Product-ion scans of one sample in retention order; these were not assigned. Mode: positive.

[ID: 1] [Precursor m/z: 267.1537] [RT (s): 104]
质荷比	相对强度 (%)
133.0981	47.3
140.0045	100.0
169.0866	69.5
180.0735	75.0
247.9984	55.6
249.0042	91.7
249.1067	61.1
250.0694	75.0
263.0316	52.8
263.7847	63.9

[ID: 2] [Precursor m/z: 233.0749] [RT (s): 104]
质荷比	相对强度 (%)
83.9333	23.0
123.0664	16.4
186.9529	14.5
187.1082	13.2
199.0921	15.8
205.0367	14.5
215.0892	14.5
233.0782	100.0

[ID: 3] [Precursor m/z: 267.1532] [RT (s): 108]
质荷比	相对强度 (%)
109.0649	16.7
149.0948	15.8
162.0963	13.3
168.0965	15.8
175.1190	23.3
183.1063	16.7
191.0348	10.0
193.1324	26.7
203.1306	27.5
214.9197	21.7
225.0593	25.0
231.1347	15.8
245.0222	24.2
254.9686	18.3
265.1357	15.0
267.1522	100.0

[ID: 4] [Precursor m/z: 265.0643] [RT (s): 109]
质荷比	相对强度 (%)
109.0627	69.4
111.9748	80.5
179.1023	77.8
198.9543	69.4
207.1006	55.5
230.0428	100.0
233.0337	50.0
247.0869	44.4
249.9469	83.3
251.0248	63.9
263.0804	69.4

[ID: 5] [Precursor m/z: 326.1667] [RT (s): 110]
质荷比	相对强度 (%)
95.0602	23.3
102.0518	21.7
110.0730	32.5
159.0980	20.8
168.0421	25.8
186.1258	21.7
197.9526	20.0
209.0740	23.3
213.0928	25.8
264.1602	28.3
265.0316	22.5
266.8600	25.8
269.1225	32.5
281.1531	27.5
282.1852	23.3
305.0092	21.7
315.9712	30.8
326.1687	100.0

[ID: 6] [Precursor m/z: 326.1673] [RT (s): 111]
质荷比	相对强度 (%)
156.0745	17.2
157.1049	19.4
159.0704	17.2
166.0808	13.4
166.1090	31.2
196.9984	17.7
221.9123	15.1
226.2018	17.2
236.1418	16.1
237.1160	14.0
246.1518	19.9
251.8617	23.1
267.1205	16.7
269.0410	15.6
272.1827	14.5
300.1389	16.1
302.9781	18.3
326.1716	100.0

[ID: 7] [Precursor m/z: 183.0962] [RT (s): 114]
质荷比	相对强度 (%)
89.9429	44.5
93.0727	34.9
97.9673	39.7
113.9623	46.0
123.0802	47.6
128.0082	74.6
128.9789	61.9
131.9542	33.3
131.9748	100.0
137.0955	46.0
141.9729	54.0
143.9936	42.9
156.9525	34.9
159.9495	49.2
159.9682	54.0
160.0337	47.6
164.9687	44.5
177.9792	76.2

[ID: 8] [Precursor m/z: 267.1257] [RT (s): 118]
质荷比	相对强度 (%)
139.0519	15.8
141.0173	19.2
154.0570	17.1
170.9928	15.1
189.0908	18.5
205.0422	24.0
224.1189	17.1
225.2234	7.5
231.0587	9.6
235.0657	17.1
242.8664	17.1
248.1021	17.8
249.0723	17.8
263.0609	13.0
265.1094	19.9
267.1269	100.0

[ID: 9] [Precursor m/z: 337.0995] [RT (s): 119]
质荷比	相对强度 (%)
123.0463	100.0
149.0923	71.9
160.0540	93.8
168.0292	50.0
186.0905	75.0
195.1022	71.9
242.9161	71.9
271.0536	65.6
272.1399	90.6
309.8453	56.2
313.0717	56.2
319.1724	96.9
320.7576	43.8

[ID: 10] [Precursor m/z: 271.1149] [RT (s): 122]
质荷比	相对强度 (%)
128.9925	16.2
165.0403	14.7
173.0169	12.7
186.0891	11.7
201.0805	15.2
209.0625	15.2
212.0781	19.3
213.0666	11.7
218.8906	13.7
229.0801	17.3
230.1242	17.8
233.1521	13.2
236.0866	15.7
240.0503	22.8
254.0882	12.7
254.9365	12.2
267.7716	13.2
271.1188	100.0

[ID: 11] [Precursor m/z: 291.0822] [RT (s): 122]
质荷比	相对强度 (%)
119.0456	12.6
123.0153	13.5
123.0452	30.4
132.0251	13.0
139.0002	14.3
139.0376	100.0
140.0436	11.7
147.0410	12.2
161.0593	12.6
165.0538	43.0
175.0766	13.0
184.9918	22.6
192.0543	12.6
207.0623	23.9
218.0664	13.0
256.9372	12.6
273.2447	12.2
291.0815	59.6

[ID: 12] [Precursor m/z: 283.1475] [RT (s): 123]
质荷比	相对强度 (%)
107.0919	55.3
113.0713	70.2
159.0805	48.9
169.0661	91.5
174.0428	55.3
178.0804	48.9
192.9111	53.2
211.0658	40.4
219.0618	42.5
223.0947	55.3
225.0771	74.4
228.0597	55.3
229.1919	46.8
247.1465	57.4
260.9207	51.1
264.0743	100.0
265.1010	59.6
265.1437	93.6

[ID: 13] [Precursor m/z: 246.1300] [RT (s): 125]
质荷比	相对强度 (%)
114.0283	26.3
132.0306	100.0
145.0687	22.9
191.0732	17.8
192.0379	27.1
197.0599	25.4
207.0805	24.6
209.1576	16.1
211.1236	17.8
212.9214	20.3
214.1262	11.0
227.2303	23.7
243.7580	13.6

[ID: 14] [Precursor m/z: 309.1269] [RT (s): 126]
质荷比	相对强度 (%)
181.0531	65.9
207.0977	59.1
233.0520	75.0
246.1425	68.2
249.0630	84.1
253.0863	65.9
258.1135	63.7
258.9301	54.6
273.0672	52.3
278.1022	100.0
293.1317	56.8
307.1312	52.3

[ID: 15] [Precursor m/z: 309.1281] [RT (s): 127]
质荷比	相对强度 (%)
105.0715	56.4
129.0718	46.1
156.9751	74.4
181.1711	92.3
236.0287	69.2
241.0143	100.0
251.0881	100.0
251.1259	48.7
251.1827	59.0
271.0570	43.6
275.1511	59.0
286.0827	43.6
289.0139	43.6
290.1730	41.0
290.8926	61.6
292.1983	48.7
307.1313	59.0
307.1697	38.5

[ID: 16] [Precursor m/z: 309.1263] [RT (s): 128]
质荷比	相对强度 (%)
93.0670	16.9
111.0789	19.4
158.9951	11.9
167.0574	18.8
175.1294	13.7
203.0594	23.1
216.1826	10.6
247.1007	15.6
253.1116	13.1
255.2133	18.1
260.9367	13.7
280.0916	21.9
287.0940	11.9
290.1321	20.6
292.1233	15.0
301.0538	16.9
307.1469	20.0
309.1283	100.0

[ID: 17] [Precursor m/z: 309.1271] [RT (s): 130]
质荷比	相对强度 (%)
140.1083	9.9
149.0655	8.3
155.1043	6.3
198.0731	11.2
210.8834	9.9
217.0824	7.6
230.0910	9.9
240.0473	9.2
254.9906	6.3
261.0234	6.6
263.1933	3.6
264.0890	8.6
268.0716	8.9
281.0489	6.3
292.9883	6.3
307.1205	6.6
309.1302	100.0

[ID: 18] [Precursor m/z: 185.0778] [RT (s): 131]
质荷比	相对强度 (%)
95.0136	14.0
110.0360	15.8
115.0834	10.9
125.0581	10.4
130.9656	10.4
138.1048	11.8
141.0954	13.1
152.9615	17.7
153.0280	10.4
153.0544	58.8
154.0635	31.7
155.1019	12.2
157.1997	17.7
162.0060	10.9
166.9494	13.1
169.0893	21.3
170.0553	13.6
185.0797	100.0

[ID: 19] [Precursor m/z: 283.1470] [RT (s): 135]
质荷比	相对强度 (%)
91.0512	23.5
103.0522	15.3
123.0419	18.0
147.1147	13.1
169.0919	19.1
179.1076	14.8
207.1034	16.9
208.1422	15.3
212.0477	13.1
213.0900	16.9
223.0886	17.5
227.0772	15.3
243.0869	15.8
249.1101	14.2
259.0261	14.2
267.1172	17.5
271.0995	13.7
283.1489	100.0

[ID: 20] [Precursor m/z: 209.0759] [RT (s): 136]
质荷比	相对强度 (%)
85.0297	11.9
96.9981	11.9
105.0348	15.3
121.0882	9.4
149.0607	10.4
166.0629	10.4
167.0910	18.3
179.0260	14.4
189.1293	12.4
191.1063	11.4
191.1338	10.9
194.0596	31.2
198.0459	15.8
209.0775	100.0

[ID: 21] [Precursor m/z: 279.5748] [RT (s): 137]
质荷比	相对强度 (%)
110.9761	26.7
113.0612	19.3
151.0317	20.5
179.0276	21.0
185.0796	61.4
186.0833	37.5
188.0298	23.3
196.0520	26.7
199.0385	19.3
201.0185	19.3
219.0123	38.6
223.0542	38.1
235.1055	19.9
243.1148	19.9
259.0630	100.0
263.0917	22.7
268.0709	85.2
277.0721	69.3

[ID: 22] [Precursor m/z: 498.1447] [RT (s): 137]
质荷比	相对强度 (%)
170.0569	27.3
173.0401	14.0
178.0670	16.9
179.0223	14.0
185.0798	78.1
194.0571	15.1
209.0781	38.5
215.0509	23.0
227.0916	25.9
229.0766	14.0
241.0605	18.0
251.0941	25.9
259.0595	25.9
281.1045	20.1
317.0845	23.0
317.1205	18.3
453.1314	16.9
498.1481	100.0

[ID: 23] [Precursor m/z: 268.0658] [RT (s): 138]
质荷比	相对强度 (%)
103.0542	53.8
123.0806	100.0
139.0989	53.8
146.9939	89.7
159.0553	64.1
170.0549	84.6
182.0405	92.3
185.0163	69.2
185.0798	74.4
188.0953	69.2
209.0741	79.5
210.8950	53.8
224.9933	66.7
228.0054	64.1
249.0723	53.8
250.0634	79.5
259.0581	87.2
264.0276	53.8

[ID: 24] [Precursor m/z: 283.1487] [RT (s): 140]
质荷比	相对强度 (%)
121.0640	100.0
123.0904	70.6
151.0781	88.2
167.0702	61.8
170.0747	70.6
185.0487	97.1
192.1344	70.6
207.1061	79.4
209.0768	76.5
237.0698	70.6
249.1539	58.8
249.1885	70.6
263.0898	55.9
265.1330	85.3
265.1580	70.6
265.8978	64.7
267.1919	85.3
281.1319	73.5

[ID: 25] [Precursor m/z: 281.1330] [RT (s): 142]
质荷比	相对强度 (%)
95.0835	30.3
107.0877	22.9
129.0559	28.4
177.1169	26.6
181.0853	28.4
189.0033	21.1
193.9219	19.3
204.1051	22.0
219.1413	26.6
223.0976	24.8
226.0581	23.9
237.0976	19.3
252.0387	28.4
264.1256	36.7
265.1433	25.7
266.1676	23.9
272.1235	20.2
281.1362	100.0

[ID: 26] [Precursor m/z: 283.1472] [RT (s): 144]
质荷比	相对强度 (%)
121.1056	13.7
137.0956	14.8
156.0730	15.9
167.1397	20.3
205.0849	14.3
206.9142	19.8
218.9525	17.6
235.9764	14.8
242.0818	17.0
247.2307	12.6
249.1508	15.9
254.9874	13.7
261.0009	14.8
264.0876	18.1
265.0931	13.2
266.1122	13.2
267.1626	42.8
283.1506	100.0

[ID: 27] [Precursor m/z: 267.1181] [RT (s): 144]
质荷比	相对强度 (%)
99.0287	25.8
136.0761	18.8
165.0889	15.6
171.0552	7.0
183.0952	15.6
184.0531	15.6
185.1110	18.0
194.1298	27.3
207.0574	18.8
213.1306	17.2
220.9402	25.0
227.0651	23.4
229.8947	16.4
231.1313	13.3
249.1194	24.2
265.0866	18.8
267.1219	100.0

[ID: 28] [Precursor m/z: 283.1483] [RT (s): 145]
质荷比	相对强度 (%)
93.0689	27.8
99.0446	23.8
108.0895	29.4
146.9746	25.4
179.0703	23.0
195.0244	18.2
217.0238	19.0
223.0918	21.4
227.0592	21.4
228.9899	27.0
243.0621	28.6
265.1397	48.4
266.0474	22.2
267.1725	27.8
271.0897	22.2
277.0371	42.1
281.1388	20.6
283.1522	100.0

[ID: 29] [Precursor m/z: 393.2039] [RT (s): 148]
质荷比	相对强度 (%)
87.0430	11.3
113.0564	12.3
170.9981	12.3
223.0988	12.8
224.0952	13.3
244.1656	14.9
288.9461	11.3
303.1619	12.3
324.0654	11.3
330.1595	14.9
331.1735	15.9
333.1807	12.3
337.2571	14.9
339.0955	13.8
341.1596	19.5
347.1000	13.3
365.1337	11.3
393.2074	100.0

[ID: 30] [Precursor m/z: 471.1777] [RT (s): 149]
质荷比	相对强度 (%)
117.0723	25.2
197.1298	22.1
199.1341	26.7
210.1236	29.0
215.1386	19.8
234.0854	48.1
236.7604	19.1
260.0882	19.8
267.1259	39.7
283.1697	26.7
303.1307	19.8
354.1628	23.7
367.1495	27.5
433.1092	21.4
437.1636	19.8
445.1191	35.1
452.1210	20.6
471.1839	100.0

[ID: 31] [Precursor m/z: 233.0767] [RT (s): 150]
质荷比	相对强度 (%)
107.0857	17.6
109.0108	9.9
120.1041	25.3
123.0818	17.6
145.0711	10.6
166.0706	16.9
169.0324	14.1
177.0030	18.3
193.0494	16.9
198.0368	11.3
199.0910	23.9
213.9311	19.0
215.1276	14.1
217.1618	14.8
233.0804	100.0

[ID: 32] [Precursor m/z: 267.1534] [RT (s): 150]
质荷比	相对强度 (%)
100.0640	61.4
115.0620	63.7
135.0861	68.2
137.1050	100.0
139.1130	52.3
151.1174	59.1
177.0030	77.3
183.0092	56.8
191.1036	59.1
207.0605	61.4
208.0647	68.2
209.0828	56.8
235.0659	65.9
244.0505	54.6
246.9993	72.7
247.0306	63.7
249.0630	59.1
249.1095	68.2

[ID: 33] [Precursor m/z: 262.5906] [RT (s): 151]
质荷比	相对强度 (%)
98.9753	22.4
137.0374	24.0
167.0524	16.8
172.0414	21.8
173.0930	15.6
176.0558	17.9
185.0950	20.7
189.0471	17.3
201.0780	19.6
206.0691	43.0
214.1001	17.9
227.0686	30.7
235.1087	18.4
245.0907	17.3
251.0862	100.0
253.0832	16.2
260.0918	17.3
261.0827	30.7

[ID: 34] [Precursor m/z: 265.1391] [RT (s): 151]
质荷比	相对强度 (%)
98.9773	40.0
99.0467	38.6
105.0715	44.3
119.0088	45.7
142.0836	57.1
155.1113	41.4
159.1207	41.4
160.0012	44.3
163.0383	42.9
173.0983	60.0
174.1374	50.0
183.1224	42.9
187.1140	72.8
189.0965	41.4
193.0863	100.0
199.1145	48.6
229.1166	45.7
235.1423	54.3

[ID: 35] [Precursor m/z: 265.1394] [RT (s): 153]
质荷比	相对强度 (%)
97.0589	56.8
146.0249	61.4
146.9988	54.5
153.0527	100.0
158.9926	61.4
162.0455	79.5
177.0480	79.5
187.1134	68.2
202.1043	77.3
203.1021	52.3
209.1133	52.3
211.0687	72.7
231.2405	68.2
247.1308	52.3
249.0504	72.7
251.1038	61.4
255.0321	61.4
265.1401	90.9

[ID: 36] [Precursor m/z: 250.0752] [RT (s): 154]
质荷比	相对强度 (%)
87.0487	33.0
97.0288	29.7
98.9753	53.9
119.0110	28.6
128.0197	33.0
133.0524	40.6
153.0133	52.7
159.0780	34.1
160.0012	43.9
177.0084	29.7
184.0425	36.3
193.0628	46.1
201.0058	48.3
219.0132	29.7
220.0149	33.0
221.0484	28.6
246.1707	37.4
250.0771	100.0

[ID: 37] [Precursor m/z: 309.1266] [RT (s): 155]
质荷比	相对强度 (%)
83.0834	53.8
105.0715	48.1
145.1216	59.6
147.1027	44.2
153.0823	51.9
171.0659	75.0
183.1116	46.2
202.8695	50.0
204.1366	51.9
220.0888	48.1
247.1262	100.0
250.0824	61.5
263.0966	61.5
268.3034	44.2
271.0768	57.7
278.0591	44.2
290.0916	44.2
295.0443	53.8

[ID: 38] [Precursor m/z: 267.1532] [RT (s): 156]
质荷比	相对强度 (%)
113.0205	72.5
120.0845	77.5
166.0783	57.5
175.0769	100.0
188.1119	60.0
189.0882	72.5
191.1091	90.0
195.0746	65.0
206.1160	80.0
209.1203	57.5
221.1299	60.0
226.1015	85.0
231.1484	50.0
243.0591	47.5
248.1243	85.0
249.0600	70.0
249.1543	57.5
250.0636	77.5

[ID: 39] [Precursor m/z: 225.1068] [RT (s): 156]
质荷比	相对强度 (%)
109.1002	74.4
113.0035	51.2
113.0210	76.8
121.9158	14.0
126.9718	55.8
127.0773	83.7
140.0495	48.8
149.0826	58.2
159.9659	48.8
167.1219	88.4
167.1477	58.2
176.0770	69.8
182.0944	48.8
198.0733	67.4
207.0892	58.2
207.1437	60.4
225.1078	100.0

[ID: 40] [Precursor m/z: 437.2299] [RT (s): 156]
质荷比	相对强度 (%)
149.0972	72.1
233.0733	79.1
235.0049	79.1
243.0685	65.1
312.2339	65.1
317.1479	100.0
323.1484	55.8
347.1596	53.5
365.1377	55.8
367.6613	60.5
381.1515	58.1
382.1085	65.1
382.1630	65.1
403.2469	60.5
409.2034	81.4
420.1649	88.4
435.2381	83.7
435.4916	76.8

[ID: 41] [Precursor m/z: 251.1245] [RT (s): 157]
质荷比	相对强度 (%)
113.0840	16.8
123.0795	15.4
162.0785	27.3
165.1352	17.5
175.1032	16.8
177.0481	16.8
191.1052	57.3
204.1365	28.7
206.8428	14.0
214.1175	15.4
216.9364	12.6
227.9665	13.3
232.1366	23.8
233.0703	18.2
234.0868	8.4
234.9456	16.1
240.0043	17.5
251.1242	100.0

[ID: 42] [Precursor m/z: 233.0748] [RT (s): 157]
质荷比	相对强度 (%)
83.0834	21.4
103.0502	18.3
155.1168	29.8
159.0228	23.7
159.0855	27.5
166.0552	9.2
214.1146	16.8
215.1153	11.5
215.1357	13.0
216.9476	20.6
222.0865	22.9
226.9543	7.6
230.0006	22.1
231.0105	19.1
233.0770	100.0

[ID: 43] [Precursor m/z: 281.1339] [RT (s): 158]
质荷比	相对强度 (%)
120.0800	100.0
133.0592	67.3
183.1007	85.7
189.0744	36.7
192.0765	67.3
202.0843	51.0
211.1004	61.2
221.0764	44.9
253.0545	59.2
262.1218	65.3
263.1226	63.2
265.0964	77.5
265.1435	46.9
265.1645	69.4
265.2521	38.8
273.1263	65.3
279.1059	40.8
279.1758	53.1

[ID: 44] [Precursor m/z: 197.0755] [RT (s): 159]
质荷比	相对强度 (%)
85.0663	10.0
95.0447	10.4
149.0387	12.1
153.0895	9.3
160.0565	10.4
163.1195	11.4
179.0329	11.1
179.0709	8.3
197.0782	100.0

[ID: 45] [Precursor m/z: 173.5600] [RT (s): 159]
质荷比	相对强度 (%)
83.0862	82.5
111.0558	70.0
111.0812	87.5
113.0945	100.0
131.0020	52.5
150.0104	90.0
154.9506	15.0
156.9785	77.5
157.0854	82.5

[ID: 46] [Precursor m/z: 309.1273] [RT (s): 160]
质荷比	相对强度 (%)
136.0761	11.1
143.1036	7.0
144.0700	10.2
162.9948	8.6
186.0822	7.6
193.0491	7.3
219.0998	7.6
227.1791	12.1
235.0931	8.6
237.1219	10.8
239.1255	10.2
250.0820	8.6
253.0068	7.0
294.1791	7.0
307.0854	10.2
307.1169	8.3
307.1481	7.0
309.1310	100.0

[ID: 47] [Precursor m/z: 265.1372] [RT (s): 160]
质荷比	相对强度 (%)
120.0787	10.8
131.0430	16.2
143.0345	17.0
157.0697	12.0
176.0925	11.2
177.0955	15.4
185.0811	14.5
207.0639	25.7
207.1002	58.5
208.1057	11.6
208.9587	12.5
209.0134	14.5
225.1485	12.5
229.1434	11.2
237.0943	12.9
245.0748	12.5
249.1508	12.5
265.1402	100.0

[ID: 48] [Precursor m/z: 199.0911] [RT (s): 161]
质荷比	相对强度 (%)
100.0620	57.5
139.0731	67.5
163.0687	60.0
165.0916	30.0
169.0738	55.0
171.0345	55.0
176.0531	100.0
181.0719	47.5
181.1173	70.0
182.0862	40.0
194.0827	60.0

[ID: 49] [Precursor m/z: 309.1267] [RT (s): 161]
质荷比	相对强度 (%)
97.0608	12.8
113.0649	8.4
136.1227	10.4
153.0921	8.1
157.0874	9.4
196.0799	8.4
210.0024	8.1
236.0653	9.1
241.0574	8.4
249.0787	13.1
249.1447	13.1
250.1862	8.7
268.1597	8.4
269.1390	13.4
275.1807	10.1
279.0095	8.4
307.1612	9.7
309.1299	100.0

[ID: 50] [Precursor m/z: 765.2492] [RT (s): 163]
质荷比	相对强度 (%)
176.1034	30.7
311.0948	36.8
313.1284	25.4
316.0637	37.7
317.0416	36.0
333.1082	28.1
401.1462	25.4
409.1269	26.3
425.1186	25.4
475.1334	27.2
511.1523	29.0
587.2004	48.2
603.1984	59.7
605.2176	36.8
605.2821	26.3
688.7264	25.4
724.6058	35.1
765.2582	100.0

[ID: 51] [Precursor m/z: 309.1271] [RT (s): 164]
质荷比	相对强度 (%)
147.0664	9.1
147.1147	13.4
162.0988	10.7
177.1461	11.1
179.1077	9.1
181.0475	28.5
181.0644	11.9
181.0907	20.6
208.1049	11.9
219.0912	11.9
233.0763	12.3
245.0969	12.6
267.0815	10.7
275.0883	12.3
298.0416	14.2
299.0601	11.9
300.0597	8.7
309.1301	100.0

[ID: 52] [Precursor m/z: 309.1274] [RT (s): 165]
质荷比	相对强度 (%)
167.0651	8.2
176.0767	7.4
181.0511	39.1
182.0512	9.0
189.0086	7.7
223.0867	8.0
225.1068	10.9
233.1886	10.9
252.9783	8.2
268.1172	7.7
273.0308	6.4
279.1624	8.5
289.0644	6.6
290.1726	6.6
291.0403	9.3
298.1306	10.6
307.1563	13.0
309.1305	100.0

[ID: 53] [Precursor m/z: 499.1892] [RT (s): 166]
质荷比	相对强度 (%)
97.0255	17.0
144.1346	15.7
154.0618	19.6
155.0075	17.0
167.0316	19.6
182.0485	19.0
264.1148	19.6
269.1388	16.3
275.0748	19.0
287.1140	17.0
295.1466	17.0
315.0696	17.0
330.0652	16.3
355.1526	23.5
356.1064	22.2
465.1452	19.6
482.1997	17.7
499.1962	100.0

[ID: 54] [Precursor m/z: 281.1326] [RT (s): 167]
质荷比	相对强度 (%)
98.9890	100.0
123.0197	67.5
151.0193	95.0
165.0870	52.5
167.1011	67.5
177.1194	60.0
182.9686	50.0
187.1105	52.5
221.1118	62.5
225.1007	45.0
227.8760	55.0
232.1315	87.5
237.0790	37.5
245.1091	67.5
262.0249	50.0
264.1536	62.5
265.1093	65.0
265.1385	57.5

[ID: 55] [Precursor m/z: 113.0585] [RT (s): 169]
质荷比	相对强度 (%)
113.0595	100.0
113.0840	10.0

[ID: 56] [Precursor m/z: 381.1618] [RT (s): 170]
质荷比	相对强度 (%)
107.0877	29.6
127.0391	47.8
152.0884	33.9
166.0347	32.2
237.1375	33.0
261.1234	27.0
275.0784	30.4
300.0942	32.2
302.0950	32.2
316.9883	27.8
321.9395	38.3
328.1432	27.0
345.1477	27.8
351.1150	32.2
351.1784	27.0
363.1511	100.0
365.1960	28.7
381.1668	71.3

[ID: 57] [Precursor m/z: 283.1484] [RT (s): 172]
质荷比	相对强度 (%)
106.9722	11.9
109.0668	15.3
110.0402	18.3
121.0464	15.8
123.0412	32.2
125.0514	12.9
167.0658	15.3
181.0516	100.0
181.0807	18.3
182.0522	21.3
207.0173	14.9
207.1035	14.4
219.0203	17.3
222.1199	12.9
237.0256	17.3
239.0332	12.4
279.0593	30.2
283.1517	62.9

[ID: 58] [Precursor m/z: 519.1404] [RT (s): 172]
质荷比	相对强度 (%)
110.0695	11.4
127.0390	12.5
207.9956	11.0
245.0531	14.0
265.1288	25.4
281.0689	12.1
289.1491	12.9
297.1721	12.9
307.1519	12.1
321.0108	14.4
324.1189	12.5
336.0766	15.5
352.8819	18.9
366.0740	12.1
371.0710	11.7
439.1183	11.4
507.4854	11.4
519.1473	100.0

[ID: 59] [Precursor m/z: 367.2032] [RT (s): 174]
质荷比	相对强度 (%)
149.0994	67.3
165.0480	59.2
182.1264	57.1
201.0043	63.2
201.0494	57.1
211.0945	81.6
228.9776	69.4
250.0695	57.1
263.0575	59.2
264.1018	55.1
269.2466	61.2
271.1091	65.3
283.1627	67.3
307.1902	67.3
309.1694	61.2
329.1107	55.1
341.0490	57.1
351.2153	100.0

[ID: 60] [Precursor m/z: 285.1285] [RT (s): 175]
质荷比	相对强度 (%)
107.0855	10.7
113.0638	12.3
119.0847	10.7
137.0629	10.7
169.9838	16.1
181.0485	15.6
190.1877	15.6
219.0733	21.0
231.1464	9.9
233.0487	10.7
237.0238	11.1
240.1583	10.7
244.0844	16.1
264.0824	11.9
266.0797	10.7
266.1804	9.9
267.1235	14.8
285.1317	100.0

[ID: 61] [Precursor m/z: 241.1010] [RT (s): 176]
质荷比	相对强度 (%)
91.0569	52.6
99.0426	45.6
101.0585	49.1
108.0419	47.4
137.0980	40.3
143.1180	49.1
163.0764	28.1
171.0970	35.1
179.1076	36.9
201.1061	100.0
207.1378	63.2
210.0514	42.1
213.1481	24.6
219.8937	50.9
239.0580	61.4

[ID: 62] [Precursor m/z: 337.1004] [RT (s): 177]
质荷比	相对强度 (%)
104.0492	17.7
106.0536	29.4
120.0822	17.7
138.1259	20.6
163.0687	22.1
171.0501	16.2
174.0243	18.4
177.0719	16.9
190.1274	27.2
233.0610	26.5
243.0931	19.1
266.9935	18.4
271.1028	22.1
272.1071	20.6
286.0826	19.1
311.0840	25.0
335.1892	44.1
337.1043	100.0

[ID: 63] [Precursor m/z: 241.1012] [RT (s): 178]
质荷比	相对强度 (%)
109.1022	18.5
110.1092	17.3
149.0995	21.0
163.1043	16.1
181.0611	14.8
205.1192	14.2
233.1309	24.7
241.1038	100.0

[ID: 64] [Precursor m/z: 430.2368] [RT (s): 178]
质荷比	相对强度 (%)
161.1189	10.8
164.0773	11.6
175.1162	13.3
179.0409	13.3
200.9055	12.0
216.1216	100.0
233.0801	10.0
243.0930	12.9
267.1575	17.7
269.1095	12.9
284.1624	19.7
341.1116	10.4
361.6561	13.7
363.3358	14.1
375.0560	12.9
385.0372	14.5
385.0998	14.1
388.0834	14.1

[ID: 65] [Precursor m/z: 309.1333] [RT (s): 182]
质荷比	相对强度 (%)
78.0924	16.2
113.0541	10.1
123.0859	13.6
150.1395	11.0
177.1511	12.7
181.0314	10.5
234.1778	10.5
238.0856	16.7
248.1488	11.0
251.0781	10.5
251.1633	13.2
262.1440	13.2
265.1448	12.3
291.1332	12.3
292.9948	12.3
293.1768	12.7
307.1509	62.7
309.1318	100.0

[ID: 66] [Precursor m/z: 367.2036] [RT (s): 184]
质荷比	相对强度 (%)
107.0882	16.6
123.1104	14.6
165.1274	15.1
195.0605	17.1
218.1236	16.6
234.9345	14.6
236.1368	100.0
237.1411	25.1
251.1573	17.6
258.1486	15.1
265.1127	16.1
268.1107	13.6
293.1043	26.1
299.0805	20.1
309.2112	14.1
352.2277	20.6
365.1260	18.6
365.1913	27.1

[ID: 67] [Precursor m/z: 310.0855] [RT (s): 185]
质荷比	相对强度 (%)
93.0709	53.8
97.0354	50.8
117.0939	47.7
121.0356	98.5
154.0669	60.0
160.0263	72.3
167.0720	47.7
183.0631	50.8
220.0769	47.7
232.0620	63.1
239.0458	53.8
247.1245	56.9
255.0894	53.8
263.0816	67.7
263.1060	100.0
276.1032	52.3
291.0454	49.2
291.1018	69.2

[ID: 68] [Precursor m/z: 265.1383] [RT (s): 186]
质荷比	相对强度 (%)
165.1274	6.9
167.1089	7.4
171.0266	8.1
173.0981	7.9
192.0599	7.9
199.0778	6.9
203.1502	9.6
205.0804	11.9
209.1182	12.8
221.1179	6.9
228.0614	6.9
235.1116	8.4
247.0367	7.4
249.0584	8.1
249.1069	8.4
249.1481	7.2
263.0738	7.4
265.1403	100.0

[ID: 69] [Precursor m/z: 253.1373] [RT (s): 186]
质荷比	相对强度 (%)
85.0976	68.8
119.0826	90.6
153.0994	53.1
157.1023	59.4
211.0946	59.4
219.0988	100.0
227.0562	56.3
235.0902	75.0
235.1268	37.5
236.9503	62.5
237.1128	100.0
237.1650	65.7
243.0341	46.9
249.0849	50.0
251.0942	87.5

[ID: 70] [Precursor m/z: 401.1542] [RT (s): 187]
质荷比	相对强度 (%)
131.0476	17.1
193.0797	13.7
199.1003	14.5
211.0932	100.0
212.1015	22.2
217.0824	13.2
231.0830	13.2
247.0991	23.9
249.0667	12.4
264.0696	14.1
319.0949	19.2
323.0837	16.7
330.1041	14.1
364.1411	13.2
381.1842	12.8
381.2583	12.8
399.1273	15.0
399.1917	23.9

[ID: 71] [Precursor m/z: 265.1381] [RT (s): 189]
质荷比	相对强度 (%)
97.0294	6.7
99.0446	6.7
107.0505	6.7
116.9731	7.8
123.1192	8.9
161.0911	7.5
167.1089	6.1
177.0968	11.4
187.1160	7.8
189.1209	5.9
191.0924	10.3
207.1463	7.8
213.1248	7.5
217.1029	7.0
235.1206	8.1
249.0597	8.1
249.1449	8.1
265.1397	100.0

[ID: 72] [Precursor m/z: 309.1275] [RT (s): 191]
质荷比	相对强度 (%)
113.0605	8.2
119.0956	10.1
161.0910	9.4
181.0502	8.2
202.0418	13.1
205.0905	9.4
209.1200	9.4
211.0771	8.5
219.0232	8.2
225.0947	8.5
235.1022	8.2
263.1059	9.1
291.1333	10.4
291.1890	9.4
293.1723	11.3
307.1204	8.8
307.1524	36.9
309.1299	100.0

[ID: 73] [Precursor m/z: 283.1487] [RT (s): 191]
质荷比	相对强度 (%)
101.0624	23.1
124.0534	25.6
147.0421	21.5
167.1062	19.0
170.0591	25.6
195.1271	30.6
234.0073	24.8
245.1028	27.3
253.0733	31.4
254.1199	20.7
255.1336	36.4
261.0426	19.8
261.0876	33.1
264.1347	27.3
266.1804	28.9
267.1560	19.8
271.0960	23.1
283.1495	100.0

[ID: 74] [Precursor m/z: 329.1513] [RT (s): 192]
质荷比	相对强度 (%)
123.0596	47.4
128.0646	35.5
132.0641	52.6
167.1063	59.2
183.0764	39.5
183.1088	40.8
197.1297	40.8
200.8999	36.8
211.0742	100.0
254.0915	39.5
258.0814	51.3
285.0594	40.8
285.1133	35.5
293.1214	32.9
309.1621	34.2
310.9786	39.5
311.1251	65.8
312.1632	32.9

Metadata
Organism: Homo sapiens
Acquired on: maXis
Time: Week 4
Clinical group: healthy
Material: skin swab, lower back
Method: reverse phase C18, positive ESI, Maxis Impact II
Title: Lululemon clothes study
